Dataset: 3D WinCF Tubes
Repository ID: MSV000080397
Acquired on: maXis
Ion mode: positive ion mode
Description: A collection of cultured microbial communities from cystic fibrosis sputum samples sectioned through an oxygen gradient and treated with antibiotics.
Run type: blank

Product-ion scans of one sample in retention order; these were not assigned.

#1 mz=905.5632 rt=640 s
147.079   12,
162.041   16,
211.106   13,
216.925   14,
218.121   15,
221.083   33,
222.153   12,
225.042   19,
239.092   20,
295.100   17,
299.059   18,
300.061   15,
355.073   26,
356.071   14,
357.073   21,
359.024   19,
369.156   12,
373.076   13,
424.202   13,
429.090   35,
430.081   23,
448.104   12,
466.218   15,
491.049   18,
587.562   13,
902.596   68,
903.602   58,
905.553   100

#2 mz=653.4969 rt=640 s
114.130   11,
207.094   9,
216.922   9,
221.085   9,
233.072   10,
253.118   10,
261.072   17,
265.075   9,
267.091   10,
276.035   10,
283.081   9,
284.990   9,
287.193   13,
293.169   10,
349.198   8,
354.205   10,
369.350   10,
378.905   11,
391.935   9,
438.324   9,
507.057   9,
509.376   11,
535.452   12,
537.542   9,
555.301   11,
587.544   11,
651.478   12,
653.496   100

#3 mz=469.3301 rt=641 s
98.095   12,
109.109   13,
131.999   11,
152.006   8,
176.005   14,
176.063   7,
184.891   6,
197.029   11,
198.872   10,
219.080   7,
239.077   12,
284.809   5,
296.244   7,
319.150   11,
329.169   8,
330.176   6,
337.968   7,
380.148   5,
382.271   5,
422.321   8,
467.096   10,
467.369   6,
469.331   100

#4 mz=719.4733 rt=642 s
91.051   5,
104.007   5,
184.071   10,
193.087   4,
219.086   5,
233.130   5,
249.070   5,
254.043   4,
258.095   7,
265.062   9,
267.085   12,
285.097   9,
289.184   5,
325.094   5,
339.139   5,
341.165   6,
341.210   5,
348.148   7,
397.222   7,
435.201   5,
605.556   11,
607.348   7,
607.436   5,
658.481   7,
661.461   8,
716.491   5,
716.539   6,
719.472   100

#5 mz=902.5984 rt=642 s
117.086   11,
131.069   12,
189.110   12,
252.878   10,
286.109   12,
309.141   12,
331.124   16,
344.965   11,
349.131   18,
355.067   24,
359.042   13,
367.138   13,
367.172   14,
388.186   12,
405.194   17,
406.183   13,
415.029   12,
423.204   22,
429.095   16,
479.968   11,
787.444   11,
816.326   10,
861.041   11,
865.573   10,
899.602   40,
900.589   26,
900.703   14,
902.598   100

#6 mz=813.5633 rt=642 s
87.037   40,
88.039   25,
101.062   30,
184.071   60,
207.145   27,
227.120   24,
233.024   22,
270.155   26,
290.181   28,
305.099   32,
319.200   26,
342.194   23,
362.159   30,
368.240   27,
379.173   34,
398.107   25,
420.257   25,
423.188   24,
436.229   30,
458.282   26,
690.656   24,
705.537   39,
747.508   25,
753.535   27,
753.589   24,
769.469   29,
811.528   25,
813.561   100

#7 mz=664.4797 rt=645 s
101.068   10,
115.107   12,
121.060   10,
165.092   10,
189.119   12,
216.133   13,
231.195   11,
235.156   11,
253.103   10,
260.123   11,
316.197   11,
334.202   18,
415.928   12,
436.288   10,
438.249   14,
440.232   12,
543.208   11,
550.377   32,
551.341   14,
552.359   18,
553.369   31,
554.350   12,
660.476   14,
661.463   16,
662.497   100,
662.600   26,
662.659   11,
664.481   50

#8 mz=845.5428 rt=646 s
117.088   16,
129.970   14,
148.079   13,
223.091   19,
233.914   13,
240.235   16,
285.112   13,
309.120   13,
319.161   15,
323.111   19,
339.111   27,
350.135   16,
360.201   13,
366.164   15,
367.141   19,
368.140   17,
370.908   15,
380.180   13,
418.186   13,
449.209   15,
680.528   13,
733.440   14,
740.517   15,
812.611   13,
841.576   21,
842.575   18,
843.595   36,
845.537   100

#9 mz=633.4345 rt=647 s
101.069   5,
135.075   5,
149.055   8,
161.084   5,
173.080   5,
178.060   5,
184.885   5,
189.097   5,
193.048   6,
223.057   8,
251.126   6,
295.117   8,
297.131   10,
319.260   6,
326.217   5,
349.325   5,
376.422   6,
409.179   13,
465.251   5,
477.310   5,
501.260   5,
521.310   35,
521.406   5,
522.307   17,
523.330   6,
591.367   5,
631.460   7,
633.438   100

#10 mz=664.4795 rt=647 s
134.107   9,
137.137   9,
174.140   11,
179.115   9,
237.975   10,
262.138   10,
278.138   23,
279.087   18,
281.235   9,
318.206   13,
324.143   21,
334.201   19,
351.315   10,
351.356   10,
374.257   9,
412.393   9,
436.271   10,
470.340   10,
534.328   10,
550.375   20,
552.353   23,
553.355   18,
604.441   12,
646.657   11,
661.463   18,
661.662   14,
662.496   100,
664.480   77

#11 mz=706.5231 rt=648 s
98.065   12,
109.098   14,
129.051   13,
162.049   12,
182.894   12,
189.037   12,
191.013   12,
211.066   12,
263.153   12,
266.271   14,
308.233   13,
352.136   18,
373.139   15,
404.207   21,
465.284   13,
468.350   15,
482.272   15,
563.547   16,
591.369   13,
593.367   18,
594.402   31,
595.391   15,
635.574   12,
702.510   26,
703.516   31,
703.673   13,
704.517   13,
706.530   100

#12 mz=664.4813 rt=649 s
170.126   12,
177.093   12,
200.009   12,
215.134   12,
232.139   12,
233.024   24,
235.096   15,
242.118   12,
260.130   26,
276.150   13,
279.082   12,
324.145   12,
326.123   13,
345.190   12,
346.192   13,
347.280   12,
377.235   13,
380.210   13,
496.309   12,
508.352   12,
550.380   23,
552.357   23,
554.360   17,
660.644   13,
661.471   36,
661.636   16,
662.497   100,
664.483   63
